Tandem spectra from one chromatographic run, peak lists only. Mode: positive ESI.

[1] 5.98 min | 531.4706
{"mzs": [107.106, 171.129, 190.061, 227.173, 279.209, 321.265, 331.237, 371.318, 375.265, 387.324, 415.365, 457.380, 513.438, 529.455], "intensities": [28, 28, 18, 56, 23, 23, 43, 25, 19, 21, 63, 19, 19, 100]}

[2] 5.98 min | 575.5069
{"mzs": [191.145, 205.119, 227.181, 239.143, 322.296, 331.256, 335.261, 365.208, 367.301, 375.269, 489.569, 556.476, 573.460, 573.519], "intensities": [45, 49, 67, 45, 49, 92, 66, 57, 57, 54, 45, 46, 87, 100]}

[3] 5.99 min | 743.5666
{"mzs": [97.119, 99.002, 109.127, 125.122, 133.133, 171.136, 227.174, 239.285, 245.186, 313.335, 403.364, 483.464, 484.467, 485.470], "intensities": [7, 5, 5, 11, 4, 25, 18, 6, 4, 13, 10, 100, 37, 8]}

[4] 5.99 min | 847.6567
{"mzs": [227.173, 339.224, 365.212, 395.138, 403.349, 429.273, 430.251, 509.485, 551.397, 591.350, 643.575, 659.498, 845.615, 845.705], "intensities": [37, 32, 36, 34, 50, 31, 34, 63, 33, 100, 35, 52, 55, 39]}

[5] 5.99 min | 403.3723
{"mzs": [95.092, 105.056, 109.087, 121.122, 131.114, 151.110, 152.102, 167.202, 202.089, 232.180, 243.213, 331.290, 375.897, 385.354], "intensities": [81, 70, 78, 77, 70, 70, 71, 83, 81, 68, 70, 68, 87, 100]}

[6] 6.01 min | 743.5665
{"mzs": [97.125, 107.109, 125.120, 135.108, 153.123, 171.137, 227.174, 239.284, 313.333, 315.209, 403.365, 483.468, 484.470, 485.468], "intensities": [10, 7, 15, 7, 11, 36, 12, 9, 12, 6, 10, 100, 22, 13]}

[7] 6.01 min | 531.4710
{"mzs": [107.112, 119.111, 125.120, 171.133, 201.182, 227.176, 252.178, 289.233, 322.315, 347.297, 363.280, 387.313, 415.360, 529.467], "intensities": [17, 15, 28, 22, 18, 35, 21, 16, 16, 18, 27, 18, 20, 100]}

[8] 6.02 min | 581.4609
{"mzs": [125.121, 163.146, 171.136, 211.137, 227.174, 265.244, 301.204, 321.322, 371.314, 391.289, 393.305, 437.301, 525.487, 579.432], "intensities": [15, 16, 21, 34, 17, 21, 47, 23, 17, 24, 38, 38, 15, 100]}

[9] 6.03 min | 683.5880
{"mzs": [133.122, 142.086, 171.136, 184.102, 214.175, 232.136, 317.202, 381.304, 419.295, 493.438, 494.407, 597.420, 680.522, 681.533], "intensities": [45, 47, 42, 62, 45, 38, 40, 42, 37, 50, 36, 100, 91, 64]}

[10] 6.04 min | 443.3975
{"mzs": [109.116, 115.097, 121.122, 145.121, 149.155, 155.138, 157.133, 189.152, 198.157, 199.185, 205.200, 257.273, 311.104, 441.390], "intensities": [32, 33, 32, 54, 32, 35, 35, 32, 35, 32, 37, 34, 34, 100]}

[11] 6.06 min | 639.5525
{"mzs": [125.029, 156.115, 184.118, 187.161, 197.182, 271.224, 287.218, 301.215, 341.282, 365.219, 553.428, 608.025, 636.570, 639.557], "intensities": [5, 8, 50, 5, 5, 6, 7, 5, 6, 48, 7, 6, 5, 100]}

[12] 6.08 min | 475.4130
{"mzs": [95.105, 149.168, 177.197, 195.178, 232.292, 233.117, 261.173, 309.265, 320.226, 413.349, 473.409, 473.419, 473.448, 475.412], "intensities": [6, 5, 5, 4, 4, 4, 5, 4, 4, 4, 4, 5, 5, 100]}

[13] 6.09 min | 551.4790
{"mzs": [111.064, 127.067, 155.099, 157.078, 171.104, 227.110, 287.215, 291.263, 465.348, 466.362, 519.451, 548.474, 549.486, 551.480], "intensities": [4, 3, 3, 3, 4, 3, 3, 3, 10, 4, 3, 5, 3, 100]}

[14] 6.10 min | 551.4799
{"mzs": [171.096, 188.097, 199.133, 233.156, 287.200, 303.194, 339.313, 363.287, 433.335, 465.330, 467.342, 519.426, 548.461, 549.468], "intensities": [32, 29, 64, 46, 38, 63, 31, 38, 33, 100, 37, 52, 29, 52]}

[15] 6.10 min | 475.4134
{"mzs": [109.118, 120.102, 175.157, 231.173, 249.152, 265.221, 311.215, 318.260, 381.287, 435.190, 470.856, 472.387, 473.373, 473.419], "intensities": [38, 28, 29, 32, 41, 35, 32, 33, 54, 33, 32, 37, 100, 93]}

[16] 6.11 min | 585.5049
{"mzs": [107.104, 161.160, 163.170, 178.201, 183.136, 245.225, 309.246, 319.278, 333.265, 519.430, 529.462, 582.421, 583.461, 583.567], "intensities": [59, 66, 62, 57, 51, 57, 66, 89, 49, 84, 59, 69, 100, 59]}

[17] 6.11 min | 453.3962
{"mzs": [96.103, 133.090, 165.214, 206.124, 297.306, 345.300, 397.758, 416.325, 424.348, 435.390, 450.431, 451.343, 451.379, 451.422], "intensities": [50, 49, 58, 54, 52, 51, 50, 54, 52, 64, 77, 100, 60, 77]}

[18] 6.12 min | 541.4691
{"mzs": [123.146, 133.134, 177.163, 225.158, 261.171, 267.219, 319.311, 337.355, 351.335, 403.328, 439.533, 538.470, 539.473, 541.468], "intensities": [2, 2, 2, 2, 3, 2, 2, 2, 2, 2, 2, 3, 10, 100]}

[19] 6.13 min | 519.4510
{"mzs": [125.121, 136.118, 227.182, 228.186, 245.189, 246.200, 265.155, 319.295, 446.973, 481.460, 516.497, 516.710, 517.505, 519.451], "intensities": [4, 2, 2, 1, 2, 1, 2, 2, 1, 3, 3, 2, 15, 100]}

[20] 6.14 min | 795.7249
{"mzs": [135.113, 165.139, 184.116, 255.231, 435.876, 499.441, 614.554, 773.676, 791.724, 792.670, 793.627, 793.648, 793.697, 795.725], "intensities": [3, 3, 3, 2, 2, 2, 2, 2, 2, 4, 2, 3, 2, 100]}

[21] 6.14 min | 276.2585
{"mzs": [106.094, 120.077, 120.113, 130.099, 131.107, 148.079, 149.160, 181.159, 182.164, 188.195, 189.200, 192.155, 202.214, 232.199], "intensities": [56, 34, 28, 19, 49, 60, 52, 100, 20, 72, 20, 34, 33, 29]}

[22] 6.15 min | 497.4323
{"mzs": [119.116, 133.120, 155.147, 177.160, 189.159, 217.208, 245.212, 347.695, 375.299, 471.412, 494.458, 495.391, 495.420, 495.458], "intensities": [65, 45, 48, 79, 48, 56, 71, 46, 45, 45, 45, 58, 58, 100]}

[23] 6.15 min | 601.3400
{"mzs": [149.097, 163.118, 163.143, 176.811, 191.150, 233.141, 234.143, 303.081, 319.311, 381.198, 382.200, 421.245, 479.291, 480.302], "intensities": [13, 13, 9, 10, 8, 71, 8, 7, 14, 100, 37, 9, 16, 9]}

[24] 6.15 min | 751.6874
{"mzs": [184.121, 211.155, 227.191, 289.266, 318.307, 419.395, 519.003, 559.452, 563.469, 591.491, 747.662, 748.668, 749.643, 749.681], "intensities": [36, 25, 31, 38, 27, 27, 26, 26, 24, 36, 25, 32, 100, 45]}

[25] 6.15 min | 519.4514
{"mzs": [122.109, 145.143, 161.176, 171.148, 181.169, 199.218, 245.202, 277.289, 278.249, 293.287, 319.306, 481.465, 516.509, 517.515], "intensities": [8, 8, 10, 12, 10, 8, 15, 11, 10, 14, 10, 8, 17, 100]}

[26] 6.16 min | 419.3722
{"mzs": [63.913, 96.114, 114.984, 125.089, 142.111, 151.123, 160.128, 171.110, 212.797, 231.136, 290.240, 293.220, 367.363, 397.311], "intensities": [52, 52, 53, 51, 100, 60, 62, 58, 60, 58, 52, 87, 58, 53]}

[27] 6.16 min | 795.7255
{"mzs": [133.108, 145.148, 154.138, 190.181, 227.187, 253.223, 374.371, 410.318, 455.393, 459.403, 648.496, 792.613, 793.684, 793.725], "intensities": [53, 57, 51, 59, 71, 83, 52, 49, 53, 63, 63, 50, 64, 100]}

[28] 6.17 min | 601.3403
{"mzs": [105.061, 149.102, 157.066, 221.175, 233.141, 261.181, 381.197, 382.203, 409.232, 421.244, 479.297, 480.292, 599.520, 599.586], "intensities": [14, 18, 17, 15, 100, 14, 70, 39, 13, 13, 67, 27, 17, 13]}

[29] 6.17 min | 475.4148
{"mzs": [133.126, 135.154, 147.160, 261.181, 317.296, 327.159, 346.820, 420.291, 429.448, 441.780, 457.423, 472.419, 472.480, 473.478], "intensities": [26, 28, 38, 25, 41, 26, 28, 25, 30, 25, 32, 38, 36, 100]}

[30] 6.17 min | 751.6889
{"mzs": [113.094, 177.130, 177.165, 179.156, 220.158, 322.710, 335.295, 363.348, 439.339, 560.465, 641.535, 707.599, 717.666, 749.651], "intensities": [24, 25, 25, 27, 25, 24, 31, 25, 39, 26, 30, 24, 29, 100]}

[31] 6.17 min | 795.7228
{"mzs": [111.105, 163.156, 184.123, 239.144, 303.246, 398.988, 435.336, 447.380, 607.500, 732.566, 792.656, 793.691, 793.729, 793.842], "intensities": [49, 39, 46, 39, 43, 37, 46, 37, 56, 41, 37, 100, 40, 39]}

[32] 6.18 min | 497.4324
{"mzs": [141.093, 161.174, 166.846, 189.208, 217.247, 232.799, 304.262, 342.321, 349.235, 375.295, 479.496, 494.949, 495.465, 495.509], "intensities": [31, 29, 29, 28, 29, 33, 31, 31, 29, 31, 43, 33, 100, 39]}

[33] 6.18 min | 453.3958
{"mzs": [133.118, 149.171, 155.142, 161.098, 163.192, 175.197, 177.152, 221.243, 229.235, 298.332, 315.273, 430.384, 432.309, 450.908], "intensities": [59, 59, 59, 72, 86, 100, 70, 59, 62, 62, 62, 100, 75, 81]}

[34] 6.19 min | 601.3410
{"mzs": [163.111, 191.143, 233.132, 234.132, 320.301, 381.181, 382.186, 479.276, 480.287, 481.295, 563.475, 598.543, 599.478, 601.344], "intensities": [5, 5, 55, 6, 5, 45, 17, 27, 22, 4, 5, 4, 7, 100]}

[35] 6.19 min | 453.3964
{"mzs": [133.115, 161.170, 165.202, 167.143, 245.275, 376.298, 412.351, 440.890, 448.144, 450.363, 450.398, 450.888, 451.394, 453.398], "intensities": [2, 1, 1, 2, 1, 1, 2, 1, 2, 2, 3, 1, 2, 100]}

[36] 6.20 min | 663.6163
{"mzs": [111.113, 119.115, 123.104, 124.107, 135.146, 157.134, 180.111, 184.117, 319.299, 365.220, 467.413, 475.435, 661.585, 663.618], "intensities": [1, 2, 1, 1, 2, 1, 1, 2, 1, 3, 1, 1, 2, 100]}

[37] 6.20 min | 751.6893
{"mzs": [54.080, 110.127, 173.134, 184.114, 333.388, 393.322, 409.359, 437.321, 455.329, 567.507, 576.680, 749.531, 749.630, 751.690], "intensities": [1, 2, 2, 2, 1, 1, 1, 1, 1, 1, 1, 1, 3, 100]}

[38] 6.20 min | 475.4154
{"mzs": [125.133, 135.143, 137.096, 149.095, 173.174, 195.142, 205.165, 314.143, 333.276, 393.412, 465.918, 472.461, 473.448, 475.416], "intensities": [3, 3, 3, 3, 3, 3, 3, 3, 3, 3, 3, 4, 18, 100]}

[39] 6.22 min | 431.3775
{"mzs": [119.110, 138.073, 157.135, 171.158, 175.183, 233.274, 271.258, 301.320, 319.296, 389.395, 411.480, 428.383, 429.348, 429.414], "intensities": [24, 16, 26, 15, 15, 16, 29, 15, 15, 15, 24, 17, 33, 100]}

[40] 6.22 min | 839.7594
{"mzs": [84.952, 107.105, 161.128, 169.144, 185.126, 187.152, 215.193, 345.301, 410.358, 493.380, 601.445, 835.678, 836.724, 837.675], "intensities": [67, 66, 67, 68, 72, 80, 66, 83, 66, 71, 98, 84, 100, 70]}

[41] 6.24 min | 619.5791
{"mzs": [87.868, 135.104, 145.127, 193.195, 267.251, 287.200, 429.312, 451.351, 463.412, 519.423, 545.587, 601.486, 603.490, 617.513], "intensities": [34, 32, 32, 30, 32, 30, 33, 32, 31, 46, 33, 31, 36, 100]}

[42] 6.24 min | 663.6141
{"mzs": [147.147, 184.106, 221.199, 229.189, 287.211, 341.319, 365.199, 366.194, 391.310, 503.342, 660.506, 660.597, 661.520, 661.561], "intensities": [31, 100, 37, 37, 30, 32, 48, 42, 33, 29, 30, 41, 66, 54]}

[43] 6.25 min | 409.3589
{"mzs": [91.073, 153.072, 155.041, 171.109, 192.176, 199.181, 227.172, 228.231, 235.288, 272.287, 393.425, 394.369, 406.816, 407.344], "intensities": [68, 80, 64, 62, 100, 97, 62, 72, 62, 74, 80, 64, 85, 73]}

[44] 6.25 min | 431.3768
{"mzs": [95.116, 125.082, 145.936, 155.135, 159.144, 161.161, 171.146, 191.174, 197.182, 259.214, 313.313, 365.176, 385.243, 391.163], "intensities": [69, 69, 69, 100, 75, 99, 75, 74, 86, 78, 69, 69, 71, 97]}

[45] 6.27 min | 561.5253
{"mzs": [77.058, 183.152, 191.128, 201.136, 203.175, 235.169, 267.195, 317.217, 333.259, 356.343, 377.280, 519.908, 547.445, 559.436], "intensities": [48, 48, 65, 60, 48, 52, 66, 64, 48, 52, 53, 49, 50, 100]}

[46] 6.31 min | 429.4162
{"mzs": [82.118, 95.068, 107.124, 117.106, 147.152, 159.160, 173.147, 188.098, 193.172, 198.846, 209.170, 279.008, 297.241, 342.099], "intensities": [62, 55, 58, 62, 62, 100, 69, 64, 55, 58, 73, 59, 56, 57]}

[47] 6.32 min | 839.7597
{"mzs": [175.166, 187.125, 238.177, 251.185, 278.281, 406.350, 427.414, 453.351, 456.355, 709.599, 778.393, 836.724, 837.705, 837.741], "intensities": [50, 46, 46, 68, 55, 57, 46, 52, 46, 46, 46, 100, 92, 81]}

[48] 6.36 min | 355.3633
{"mzs": [87.929, 123.130, 143.106, 166.120, 173.154, 180.818, 195.173, 216.144, 223.093, 227.093, 233.269, 262.798, 277.256, 292.237], "intensities": [61, 67, 72, 70, 100, 62, 77, 62, 92, 67, 67, 75, 72, 85]}

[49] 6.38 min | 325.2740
{"mzs": [93.079, 107.063, 129.007, 139.052, 145.017, 149.160, 163.142, 167.069, 167.102, 213.107, 227.068, 257.113, 269.174, 299.209], "intensities": [25, 33, 29, 34, 28, 30, 32, 36, 26, 32, 28, 25, 100, 23]}

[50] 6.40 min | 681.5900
{"mzs": [211.130, 325.257, 336.237, 355.341, 376.311, 397.305, 493.411, 495.415, 663.539, 677.592, 678.407, 678.530, 678.600, 679.545], "intensities": [15, 22, 19, 16, 39, 21, 35, 19, 30, 25, 16, 23, 100, 52]}

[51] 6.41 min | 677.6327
{"mzs": [184.108, 227.172, 229.166, 318.231, 337.170, 365.196, 376.312, 379.336, 409.246, 489.408, 493.418, 516.547, 622.345, 675.559], "intensities": [61, 58, 46, 39, 53, 40, 63, 40, 58, 45, 42, 38, 41, 100]}

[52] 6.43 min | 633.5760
{"mzs": [187.850, 252.185, 254.200, 270.258, 295.244, 317.229, 333.226, 337.161, 395.234, 467.498, 515.385, 575.510, 591.453, 631.523], "intensities": [37, 36, 36, 36, 42, 100, 37, 42, 37, 38, 41, 52, 52, 91]}

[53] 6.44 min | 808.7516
{"mzs": [95.007, 111.030, 125.019, 184.105, 185.108, 335.251, 343.244, 355.336, 463.402, 690.568, 790.668, 791.678, 805.692, 806.610], "intensities": [5, 4, 10, 100, 10, 4, 5, 4, 4, 4, 4, 4, 5, 4]}

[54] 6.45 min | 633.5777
{"mzs": [102.850, 135.139, 145.106, 158.095, 189.223, 215.185, 227.198, 233.193, 308.369, 317.231, 337.291, 429.089, 513.468, 631.543], "intensities": [28, 27, 27, 27, 28, 43, 27, 32, 26, 57, 26, 26, 28, 100]}

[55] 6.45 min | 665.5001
{"mzs": [119.109, 161.122, 171.136, 179.181, 237.169, 251.195, 275.271, 319.245, 325.256, 349.261, 662.540, 663.411, 663.596, 663.839], "intensities": [6, 4, 4, 4, 4, 4, 4, 4, 5, 4, 4, 6, 100, 6]}

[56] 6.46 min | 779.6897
{"mzs": [62.986, 121.126, 227.225, 249.191, 267.198, 281.251, 293.287, 321.296, 355.362, 775.675, 776.601, 776.695, 777.606, 777.638], "intensities": [58, 84, 57, 80, 59, 57, 87, 69, 87, 88, 84, 64, 92, 100]}

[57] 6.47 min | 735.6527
{"mzs": [107.117, 118.113, 159.158, 195.162, 249.219, 335.266, 355.376, 417.328, 418.351, 507.420, 549.549, 732.657, 733.642, 733.684], "intensities": [39, 37, 37, 52, 41, 45, 62, 45, 43, 79, 51, 38, 100, 58]}

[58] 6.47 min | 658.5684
{"mzs": [125.128, 133.143, 195.198, 227.191, 277.295, 311.343, 355.377, 366.245, 387.342, 579.591, 600.423, 641.617, 655.631, 656.626], "intensities": [70, 78, 69, 57, 69, 61, 100, 90, 68, 57, 59, 89, 85, 57]}

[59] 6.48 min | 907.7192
{"mzs": [113.091, 137.133, 283.096, 365.310, 369.294, 496.881, 629.641, 630.644, 644.643, 647.663, 648.667, 903.758, 904.785, 905.785], "intensities": [22, 32, 100, 28, 20, 21, 25, 25, 20, 96, 42, 22, 20, 37]}

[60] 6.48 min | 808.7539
{"mzs": [125.033, 171.149, 184.124, 185.126, 313.361, 349.249, 469.479, 503.470, 650.636, 693.623, 791.765, 805.704, 805.768, 806.771], "intensities": [12, 8, 100, 9, 8, 9, 9, 11, 12, 7, 9, 8, 12, 12]}

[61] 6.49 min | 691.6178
{"mzs": [119.119, 145.142, 147.152, 171.148, 184.123, 227.186, 403.367, 463.384, 464.368, 603.586, 640.599, 675.601, 676.628, 689.622], "intensities": [75, 96, 55, 62, 64, 58, 57, 53, 56, 73, 55, 57, 54, 100]}

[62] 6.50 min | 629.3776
{"mzs": [107.114, 165.901, 177.136, 261.180, 267.232, 303.315, 311.341, 312.349, 313.318, 317.265, 409.240, 626.584, 627.231, 627.566], "intensities": [39, 27, 39, 100, 50, 27, 36, 25, 25, 43, 91, 32, 27, 72]}

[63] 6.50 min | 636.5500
{"mzs": [177.138, 289.298, 311.352, 313.200, 317.258, 325.290, 334.269, 335.277, 337.201, 435.439, 633.528, 633.608, 634.573, 634.609], "intensities": [22, 20, 27, 20, 52, 21, 21, 26, 19, 36, 19, 100, 45, 92]}

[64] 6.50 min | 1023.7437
{"mzs": [110.066, 421.450, 469.436, 517.504, 547.505, 593.577, 599.518, 803.739, 820.964, 1019.871, 1020.868, 1020.958, 1021.827, 1021.917], "intensities": [88, 68, 79, 65, 74, 65, 67, 73, 68, 74, 76, 67, 100, 74]}

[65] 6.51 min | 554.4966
{"mzs": [112.008, 113.110, 141.093, 173.148, 211.201, 265.214, 269.186, 301.227, 538.513, 545.441, 548.469, 551.486, 552.494, 552.577], "intensities": [27, 27, 27, 41, 31, 40, 34, 39, 34, 27, 29, 100, 45, 43]}

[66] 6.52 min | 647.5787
{"mzs": [95.109, 107.114, 135.152, 147.157, 184.120, 185.146, 281.264, 367.370, 439.412, 531.470, 614.548, 631.587, 644.552, 645.579], "intensities": [48, 50, 40, 48, 56, 38, 48, 40, 38, 45, 44, 52, 46, 100]}

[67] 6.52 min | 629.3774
{"mzs": [119.114, 145.136, 163.116, 261.174, 317.254, 318.247, 409.225, 410.231, 499.471, 507.317, 508.368, 592.530, 625.569, 627.576], "intensities": [24, 24, 19, 100, 33, 25, 29, 19, 22, 30, 26, 37, 24, 34]}

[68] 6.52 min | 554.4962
{"mzs": [135.147, 155.170, 209.167, 245.198, 279.297, 303.264, 317.288, 319.228, 321.306, 345.318, 445.498, 537.518, 551.481, 552.476], "intensities": [35, 41, 30, 30, 29, 35, 32, 38, 30, 30, 30, 33, 100, 81]}

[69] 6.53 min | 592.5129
{"mzs": [108.081, 193.158, 211.214, 267.227, 337.187, 338.189, 349.320, 366.360, 434.349, 551.467, 551.545, 552.477, 589.526, 590.538], "intensities": [29, 26, 26, 33, 34, 36, 27, 27, 28, 100, 35, 97, 91, 66]}

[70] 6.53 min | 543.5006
{"mzs": [125.129, 186.175, 215.195, 227.181, 245.194, 255.223, 333.074, 389.344, 390.347, 435.372, 435.400, 435.851, 447.407, 541.448], "intensities": [46, 48, 69, 52, 100, 50, 50, 65, 60, 48, 48, 45, 49, 70]}

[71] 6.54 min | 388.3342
{"mzs": [72.895, 105.087, 107.071, 121.126, 131.109, 132.108, 133.118, 148.141, 149.128, 158.141, 176.143, 194.156, 216.140, 276.174], "intensities": [17, 25, 24, 53, 25, 25, 43, 55, 29, 17, 56, 34, 20, 100]}

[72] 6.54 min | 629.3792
{"mzs": [149.162, 160.153, 261.163, 262.164, 267.214, 317.237, 361.311, 388.319, 409.210, 410.213, 507.297, 508.310, 592.505, 627.549], "intensities": [19, 16, 100, 24, 20, 13, 13, 49, 67, 26, 36, 18, 21, 17]}

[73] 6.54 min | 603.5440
{"mzs": [99.116, 109.119, 163.114, 274.181, 317.234, 333.232, 347.342, 355.353, 375.279, 381.397, 388.333, 570.480, 570.996, 601.506], "intensities": [29, 37, 40, 33, 30, 44, 30, 32, 33, 32, 36, 96, 73, 100]}

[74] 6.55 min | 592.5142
{"mzs": [121.127, 225.210, 269.202, 307.267, 311.163, 311.314, 551.437, 552.438, 553.460, 589.477, 589.513, 590.420, 590.487, 590.555], "intensities": [22, 22, 22, 31, 22, 37, 100, 29, 55, 38, 51, 24, 29, 25]}

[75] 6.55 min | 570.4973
{"mzs": [131.087, 153.125, 321.255, 345.192, 363.251, 387.178, 401.325, 411.331, 468.454, 566.622, 567.469, 567.486, 568.427, 568.473], "intensities": [39, 47, 39, 39, 46, 38, 45, 38, 46, 41, 100, 72, 50, 90]}

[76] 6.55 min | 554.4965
{"mzs": [121.086, 121.126, 149.169, 153.127, 185.142, 190.122, 193.164, 303.271, 307.215, 411.452, 545.995, 551.453, 551.570, 552.438], "intensities": [42, 43, 49, 42, 39, 41, 43, 51, 40, 40, 41, 72, 75, 100]}

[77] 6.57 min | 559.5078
{"mzs": [128.086, 153.146, 226.155, 293.254, 307.249, 325.858, 331.234, 367.281, 485.400, 498.433, 527.457, 543.470, 557.418, 557.478], "intensities": [68, 76, 72, 79, 85, 70, 91, 69, 73, 74, 77, 100, 97, 74]}

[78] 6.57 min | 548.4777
{"mzs": [207.129, 261.153, 267.222, 277.261, 309.212, 315.289, 337.169, 351.322, 487.378, 530.434, 545.443, 545.527, 546.445, 546.480], "intensities": [31, 31, 27, 24, 24, 27, 24, 22, 26, 35, 100, 25, 94, 55]}

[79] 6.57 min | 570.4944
{"mzs": [133.110, 149.125, 155.141, 165.125, 215.211, 267.206, 291.221, 299.323, 346.778, 521.391, 551.870, 567.447, 567.495, 568.467], "intensities": [50, 52, 52, 57, 50, 52, 48, 50, 52, 50, 55, 88, 100, 100]}

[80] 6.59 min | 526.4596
{"mzs": [109.052, 111.151, 171.142, 225.204, 227.175, 231.188, 233.162, 319.271, 319.299, 491.503, 503.876, 524.445, 524.475, 526.455], "intensities": [2, 2, 3, 2, 2, 2, 5, 3, 3, 3, 2, 3, 2, 100]}

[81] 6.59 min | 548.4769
{"mzs": [109.125, 223.186, 243.085, 251.178, 261.168, 268.186, 279.216, 293.267, 320.245, 338.206, 545.467, 545.520, 546.474, 548.475], "intensities": [8, 6, 4, 6, 8, 4, 6, 7, 5, 4, 22, 5, 11, 100]}

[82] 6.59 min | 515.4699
{"mzs": [107.108, 119.113, 199.189, 202.217, 212.224, 227.182, 247.276, 287.205, 335.345, 350.092, 453.459, 513.330, 513.459, 515.468], "intensities": [7, 7, 7, 7, 7, 7, 8, 13, 7, 7, 7, 7, 36, 100]}

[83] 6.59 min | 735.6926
{"mzs": [109.126, 198.118, 251.176, 267.170, 283.190, 293.202, 333.199, 491.442, 717.601, 720.673, 732.607, 732.661, 733.589, 733.633], "intensities": [50, 36, 45, 37, 35, 36, 34, 49, 37, 35, 57, 38, 47, 100]}

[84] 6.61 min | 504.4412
{"mzs": [145.140, 191.152, 193.161, 233.170, 293.275, 295.280, 342.312, 373.309, 491.476, 501.434, 501.610, 502.443, 502.502, 504.448], "intensities": [3, 2, 2, 5, 3, 2, 2, 2, 2, 3, 2, 2, 4, 100]}

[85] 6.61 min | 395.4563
{"mzs": [105.097, 117.097, 119.113, 129.100, 131.115, 133.137, 143.121, 145.135, 146.141, 159.155, 173.174, 199.194, 213.215, 395.455], "intensities": [57, 62, 37, 40, 65, 30, 68, 100, 34, 82, 37, 32, 47, 49]}

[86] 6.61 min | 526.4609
{"mzs": [95.108, 109.126, 159.155, 209.208, 267.221, 295.232, 330.343, 366.307, 433.090, 471.429, 482.436, 523.457, 524.444, 526.463], "intensities": [5, 5, 8, 6, 6, 5, 5, 6, 5, 5, 6, 7, 8, 100]}

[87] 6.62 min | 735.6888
{"mzs": [201.105, 211.145, 419.349, 423.333, 433.331, 507.482, 543.488, 547.487, 548.493, 563.497, 717.630, 731.615, 733.625, 735.697], "intensities": [3, 4, 3, 4, 4, 4, 3, 8, 4, 4, 3, 4, 11, 100]}

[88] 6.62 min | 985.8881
{"mzs": [119.113, 231.200, 237.206, 243.886, 269.759, 293.288, 547.487, 655.583, 863.636, 982.795, 983.806, 983.883, 983.939, 985.897], "intensities": [7, 8, 10, 8, 8, 8, 8, 8, 8, 12, 10, 9, 9, 100]}

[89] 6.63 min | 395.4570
{"mzs": [105.089, 109.124, 115.077, 117.094, 119.110, 129.096, 131.111, 133.127, 142.107, 145.128, 146.130, 157.135, 159.147, 161.163], "intensities": [90, 30, 30, 53, 38, 47, 56, 36, 34, 100, 35, 31, 61, 43]}

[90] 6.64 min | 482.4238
{"mzs": [95.104, 98.082, 120.004, 155.167, 175.184, 187.183, 205.240, 285.289, 347.258, 421.667, 479.395, 479.436, 480.403, 480.435], "intensities": [76, 53, 48, 50, 76, 83, 50, 56, 51, 55, 62, 100, 64, 100]}

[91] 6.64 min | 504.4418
{"mzs": [133.122, 190.861, 207.131, 233.158, 239.223, 273.236, 283.321, 293.259, 330.231, 390.248, 486.431, 501.418, 502.414, 502.473], "intensities": [33, 31, 30, 69, 34, 100, 32, 42, 39, 34, 38, 51, 57, 61]}

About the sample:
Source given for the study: LapTop
Mass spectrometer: maXis
Study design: 47 runs from 96-well plate positions, measured on a maXis instrument.
Dataset: LapTop v2
